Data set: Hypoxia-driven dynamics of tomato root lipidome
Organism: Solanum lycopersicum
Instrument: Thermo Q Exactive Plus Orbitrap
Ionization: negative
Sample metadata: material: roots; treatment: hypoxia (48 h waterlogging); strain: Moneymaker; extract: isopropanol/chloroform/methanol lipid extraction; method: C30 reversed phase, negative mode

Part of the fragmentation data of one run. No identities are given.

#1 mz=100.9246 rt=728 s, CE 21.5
mz	Relative
83.9292	20
100.9247	1000

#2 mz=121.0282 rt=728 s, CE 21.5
mz	Relative
70.8940	164
94.0284	64
121.0283	1000

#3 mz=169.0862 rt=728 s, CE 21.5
mz	Relative
71.0487	87
97.0645	78
125.0593	79
125.0959	1000
169.0860	378

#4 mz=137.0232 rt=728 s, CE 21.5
mz	Relative
93.0331	931
93.9541	170
137.0233	1000

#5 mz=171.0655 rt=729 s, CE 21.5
mz	Relative
109.0645	146
111.0802	78
127.0753	1000
127.1120	89
157.8245	65
171.0653	299

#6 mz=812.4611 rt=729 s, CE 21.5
mz	Relative
79.9981	66
98.9477	1000
116.9276	126
267.2330	191
277.2177	313
279.2345	99
342.6833	94
616.4136	88
625.9082	98
702.4865	98
752.5234	540
776.4402	762
794.4414	98
812.4624	622

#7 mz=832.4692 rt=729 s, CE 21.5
mz	Relative
116.9273	111
118.9229	1000
186.9482	56
199.9186	66
311.7853	62
787.8822	60

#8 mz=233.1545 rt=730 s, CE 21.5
mz	Relative
83.0487	16
188.9411	16
200.9390	13
201.9416	10
233.1541	1000

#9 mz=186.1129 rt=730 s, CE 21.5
mz	Relative
104.9247	28
125.0959	600
142.0951	26
142.8974	76
158.8918	128
186.1128	1000

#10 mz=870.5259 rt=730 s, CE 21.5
mz	Relative
68.9625	91
68.9667	479
96.9328	18
98.9378	151
109.9021	21
113.9249	431
115.9197	27
156.9800	1000
158.8926	22
158.9742	77
562.8152	22
712.8685	19
721.6098	19
859.7646	21

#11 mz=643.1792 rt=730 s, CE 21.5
mz	Relative
52.9146	29
71.0561	146
71.0601	77
72.9489	30
93.0332	31
100.9323	182
115.9194	524
158.9744	1000
227.2023	40
363.1940	85
605.5085	38
634.6017	35

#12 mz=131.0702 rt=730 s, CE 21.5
mz	Relative
70.8803	268
70.8842	55
83.9629	45
85.0644	160
87.0436	253
99.9244	469
113.9248	1000
131.0703	221

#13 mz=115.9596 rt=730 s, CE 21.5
mz	Relative
70.8245	106
99.9243	1000
115.9576	53

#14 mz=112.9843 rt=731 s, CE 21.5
mz	Relative
68.9943	1000
70.5703	15
112.9843	96

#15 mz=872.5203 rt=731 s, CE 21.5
mz	Relative
100.9322	160
115.9194	413
116.9268	11
158.9745	1000

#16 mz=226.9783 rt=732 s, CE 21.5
mz	Relative
67.0223	42
68.9942	71
112.9843	1000
130.1659	45

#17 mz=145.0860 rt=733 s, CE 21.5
mz	Relative
71.0533	21
71.0573	27
83.0490	27
83.0979	11
99.9247	61
100.9322	634
101.0595	26
101.9324	77
115.9194	1000
116.9195	111
116.9273	47
132.9223	13
145.0862	25

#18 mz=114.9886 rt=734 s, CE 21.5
mz	Relative
68.9942	145
86.9641	11
97.9301	117
99.9244	1000
106.0522	12
114.9881	20

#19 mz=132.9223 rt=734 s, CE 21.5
mz	Relative
100.9322	79
115.9194	1000
116.9195	44
132.9222	200

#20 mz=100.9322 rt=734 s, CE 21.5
mz	Relative
99.9244	260
100.9022	8
100.9247	252
100.9322	1000
100.9657	8

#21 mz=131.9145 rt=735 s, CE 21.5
mz	Relative
99.9244	77
100.9322	64
115.9194	1000

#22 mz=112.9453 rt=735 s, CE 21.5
mz	Relative
59.0487	10
68.9943	1000

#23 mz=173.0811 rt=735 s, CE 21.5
mz	Relative
59.0121	89
75.0074	30
99.9244	119
100.9324	63
103.0324	34
111.0801	551
115.9193	138
116.9273	171
127.1118	37
129.0547	35
129.0908	66
129.8779	118
145.0341	39
173.0810	1000

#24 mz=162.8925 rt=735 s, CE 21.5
mz	Relative
50.9891	19
69.0275	309
69.0317	173
101.9228	36
116.9274	20
118.9236	77
118.9914	71
119.0489	65
162.8926	1000

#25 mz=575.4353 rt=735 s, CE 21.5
mz	Relative
63.9388	58
67.9038	13
97.0178	15
134.9625	16
141.9612	15
241.2170	390
333.2123	94
391.4839	16
471.3847	42
506.3119	19
540.0517	18
575.4356	1000

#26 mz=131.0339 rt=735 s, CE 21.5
mz	Relative
50.9953	33
70.0289	471
85.0645	90
87.0438	204
98.9378	71
99.9245	335
113.9249	1000
131.0338	139

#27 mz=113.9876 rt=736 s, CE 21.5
mz	Relative
59.0486	41
68.9943	1000
69.9976	830
97.9299	258
113.9876	171

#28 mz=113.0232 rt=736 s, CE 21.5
mz	Relative
59.0488	12
68.9943	1000

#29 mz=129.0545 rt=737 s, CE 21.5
mz	Relative
84.9370	174
85.0281	654
99.9242	1000
101.0228	314

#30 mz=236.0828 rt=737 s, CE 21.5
mz	Relative
60.0459	92
83.0467	101
91.9299	296
103.9187	319
107.9249	145
145.9293	114
146.9380	111
174.0084	266
176.0251	845
178.0402	1000
203.0822	112
236.0829	274

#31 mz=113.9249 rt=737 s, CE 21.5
mz	Relative
52.0223	10
57.0331	11
68.9943	414
69.9976	375
97.9299	132
104.0084	8
113.9249	1000

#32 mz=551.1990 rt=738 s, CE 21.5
mz	Relative
68.9941	118
112.9843	1000
216.2550	36

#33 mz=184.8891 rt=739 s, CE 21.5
mz	Relative
123.0801	112
140.8987	733
141.0909	675
156.8939	1000
184.8887	269

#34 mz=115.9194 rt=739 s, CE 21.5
mz	Relative
99.9243	100
115.9194	1000

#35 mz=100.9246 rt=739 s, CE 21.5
mz	Relative
99.9244	338
100.9246	342
100.9322	1000
100.9642	6
101.0231	5

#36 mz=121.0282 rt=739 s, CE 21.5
mz	Relative
55.9728	20
71.0237	121
94.0281	37
108.9718	19
121.0283	1000

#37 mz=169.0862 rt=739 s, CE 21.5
mz	Relative
71.0486	90
83.0488	47
88.0912	29
97.0644	64
116.0293	30
125.0594	70
125.0959	1000
169.0861	402

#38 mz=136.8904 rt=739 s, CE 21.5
mz	Relative
58.9350	23
93.0331	132
108.0204	33
109.9557	23
136.8905	1000

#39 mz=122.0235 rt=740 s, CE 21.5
mz	Relative
63.9022	55
94.0284	338
122.0234	1000

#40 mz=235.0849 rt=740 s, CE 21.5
mz	Relative
51.9018	141
71.0278	142
74.9371	159
90.9321	452
102.9319	256
103.9188	163
106.9271	346
128.9841	234
145.0156	1000
146.9586	535
165.1425	171
178.0396	214
199.8508	169
202.9392	249

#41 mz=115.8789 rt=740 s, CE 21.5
mz	Relative
99.9244	1000
115.8815	50

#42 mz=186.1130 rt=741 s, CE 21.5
mz	Relative
55.0178	29
91.0878	26
125.0960	573
127.8887	30
141.9037	49
142.8972	146
144.0169	32
158.8919	201
165.8877	32
186.1128	1000

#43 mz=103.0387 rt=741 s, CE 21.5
mz	Relative
57.0331	1000
59.0487	203
100.9249	473
100.9307	101
103.0385	490

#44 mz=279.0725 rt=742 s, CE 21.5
mz	Relative
57.0329	229
61.0799	217
99.0072	448
129.0180	1000
139.9718	270

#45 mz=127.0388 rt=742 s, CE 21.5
mz	Relative
53.0166	386
71.0881	1000
71.0921	812
83.0487	922
90.0740	346
127.0389	767

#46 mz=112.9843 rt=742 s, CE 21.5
mz	Relative
59.0487	11
68.9943	1000
112.9842	101

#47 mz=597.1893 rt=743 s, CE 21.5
mz	Relative
100.9321	150
106.9381	40
112.9842	162
115.9194	425
158.9745	1000
193.0927	43
452.3374	44
554.3800	44

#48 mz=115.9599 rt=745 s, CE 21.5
mz	Relative
71.2011	81
99.9244	1000
115.9603	52

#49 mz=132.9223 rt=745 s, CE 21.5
mz	Relative
100.9322	78
115.9194	1000
116.9194	54
132.9221	186

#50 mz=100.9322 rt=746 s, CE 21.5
mz	Relative
56.0574	6
100.9322	1000

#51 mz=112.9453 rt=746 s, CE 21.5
mz	Relative
59.0487	10
68.9943	1000
70.8341	10

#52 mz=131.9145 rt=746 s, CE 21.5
mz	Relative
77.9315	13
99.9243	88
100.9322	59
115.9194	1000

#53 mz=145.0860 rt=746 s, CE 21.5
mz	Relative
78.9374	15
83.0488	61
87.0667	14
99.0799	24
99.9245	64
100.9322	569
101.0533	18
101.0593	97
101.9323	75
115.9194	1000
116.9196	101
116.9270	40
145.0858	37

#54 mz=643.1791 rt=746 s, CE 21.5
mz	Relative
71.0549	341
71.0587	109
100.9323	255
115.9194	377
158.9746	1000
173.0704	62
209.0816	89
451.3804	379

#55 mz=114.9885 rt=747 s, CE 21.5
mz	Relative
50.9589	25
59.0123	22
64.9596	22
68.9941	332
87.0974	23
97.9298	82
99.9243	1000
114.9878	37

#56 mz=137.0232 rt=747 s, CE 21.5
mz	Relative
93.0329	966
118.1607	189
137.0233	1000

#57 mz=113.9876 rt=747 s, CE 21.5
mz	Relative
59.0488	38
68.9943	1000
69.9976	743
97.9298	144
102.1316	24
113.9876	156

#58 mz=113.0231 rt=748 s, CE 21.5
mz	Relative
59.0488	11
68.9943	1000

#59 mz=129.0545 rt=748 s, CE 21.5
mz	Relative
58.9886	315
80.9433	335
84.9836	968
85.0280	1000
99.9241	677
101.0227	476
129.0543	950

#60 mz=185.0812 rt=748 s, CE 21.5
mz	Relative
70.9911	378
123.0799	93
125.0957	201
140.8990	644
141.0908	854
156.8937	1000
185.0815	559

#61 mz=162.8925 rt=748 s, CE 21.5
mz	Relative
69.0279	648
69.0320	87
92.0312	25
118.9915	90
119.0492	108
162.8927	1000

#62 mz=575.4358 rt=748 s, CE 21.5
mz	Relative
63.9385	81
68.9979	798
69.0023	591
241.2174	291
271.2286	50
333.2090	67
396.6987	59
575.4351	1000

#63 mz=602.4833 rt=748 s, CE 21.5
mz	Relative
54.7340	32
71.1996	83
71.2050	94
71.2083	52
97.2647	45
130.3983	36
138.6073	34
468.9696	38
602.4825	1000

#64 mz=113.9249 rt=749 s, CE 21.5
mz	Relative
57.0330	34
59.0488	39
68.9943	1000
69.9976	845
97.9298	120
113.9249	996

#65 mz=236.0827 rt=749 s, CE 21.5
mz	Relative
87.9234	99
91.9297	140
103.9188	218
145.9290	144
169.9833	92
174.0088	279
176.0244	710
178.0404	1000
236.0841	154

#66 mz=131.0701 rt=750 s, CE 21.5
mz	Relative
85.0644	437
87.0436	679
99.9241	286
105.9104	148
113.9248	1000
131.0701	664

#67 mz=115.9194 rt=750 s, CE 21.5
mz	Relative
99.9243	102
115.9194	1000

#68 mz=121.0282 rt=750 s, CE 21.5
mz	Relative
70.8927	137
77.1049	26
91.9700	26
94.0286	54
121.0282	1000

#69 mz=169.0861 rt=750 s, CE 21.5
mz	Relative
71.0486	105
90.1115	37
125.0595	99
125.0959	1000
126.0989	48
157.0974	44
169.0860	402

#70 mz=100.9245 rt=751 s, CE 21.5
mz	Relative
99.9243	304
100.9247	263
100.9322	1000
101.0228	23

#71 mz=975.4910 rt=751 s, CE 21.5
mz	Relative
90.9321	147
91.9301	146
103.0377	29
103.9299	36
105.9457	43
146.9222	391
147.9202	249
148.9378	74
149.9358	1000
192.9281	272
193.9260	793
394.1867	31
639.0789	29
800.4863	36

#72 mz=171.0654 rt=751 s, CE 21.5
mz	Relative
64.9572	92
102.9610	105
127.0754	1000
171.0657	378

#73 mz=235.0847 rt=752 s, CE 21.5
mz	Relative
90.9320	524
102.9321	277
128.9845	269
145.0157	1000
146.9585	629
173.0106	282

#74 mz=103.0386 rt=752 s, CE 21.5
mz	Relative
57.0332	1000
59.0487	164
103.0385	331

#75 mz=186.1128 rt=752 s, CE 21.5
mz	Relative
67.9113	29
125.0960	584
142.8965	82
158.8927	148
164.9289	33
186.1127	1000

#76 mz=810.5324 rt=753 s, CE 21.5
mz	Relative
68.9943	46
90.0611	35
112.9842	406
208.2457	21
279.2018	33
279.2330	1000
530.2871	21
548.2991	25
554.6755	24
569.8499	22
579.1416	23
764.4793	38
790.2145	20
810.5303	553

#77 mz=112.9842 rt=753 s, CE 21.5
mz	Relative
59.0488	15
68.9943	1000
71.0583	11
112.9843	106

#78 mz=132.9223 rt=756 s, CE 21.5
mz	Relative
100.9323	54
104.8944	11
115.9194	1000
116.9195	49
132.9223	183

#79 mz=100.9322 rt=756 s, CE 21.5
mz	Relative
99.9244	346
100.9246	251
100.9322	1000
101.0227	16

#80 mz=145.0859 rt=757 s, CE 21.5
mz	Relative
83.0487	104
99.0802	52
99.9243	22
100.9323	346
101.0594	124
101.9324	42
110.9288	18
115.9194	1000
116.9195	89
116.9271	38
145.0859	73

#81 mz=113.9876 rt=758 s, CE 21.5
mz	Relative
57.0332	68
68.9943	1000
69.8890	380
69.8933	277
69.9976	764
97.9300	193
113.9877	169

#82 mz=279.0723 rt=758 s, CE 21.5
mz	Relative
97.2668	1000
129.0181	899
200.3629	304
219.3500	639

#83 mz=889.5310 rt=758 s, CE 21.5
mz	Relative
68.9941	125
90.1167	28
112.9843	1000
250.2210	31
281.7043	27
418.4949	31
537.8333	30
629.7870	29
649.0512	31
766.7079	32

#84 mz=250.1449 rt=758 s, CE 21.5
mz	Relative
68.0366	24
103.9191	25
134.9859	43
245.8205	24
250.1448	1000

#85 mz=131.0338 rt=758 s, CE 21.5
mz	Relative
85.0643	285
87.0437	1000
99.9246	163
113.9249	983
131.0342	323

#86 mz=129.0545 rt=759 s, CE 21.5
mz	Relative
85.0280	1000
99.9244	332
129.0544	416

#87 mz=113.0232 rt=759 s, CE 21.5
mz	Relative
59.0487	15
68.9943	1000

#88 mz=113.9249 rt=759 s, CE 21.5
mz	Relative
68.9943	1000
69.9977	912
97.9299	115
113.9249	851

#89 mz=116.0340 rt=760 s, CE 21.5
mz	Relative
73.0278	98
98.0234	59
99.9244	1000
100.9240	46

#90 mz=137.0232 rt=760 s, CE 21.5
mz	Relative
70.8950	429
70.8992	886
93.0330	1000
108.0199	178
137.0234	726

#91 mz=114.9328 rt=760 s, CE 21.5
mz	Relative
68.9942	281
99.9243	701
114.9327	1000
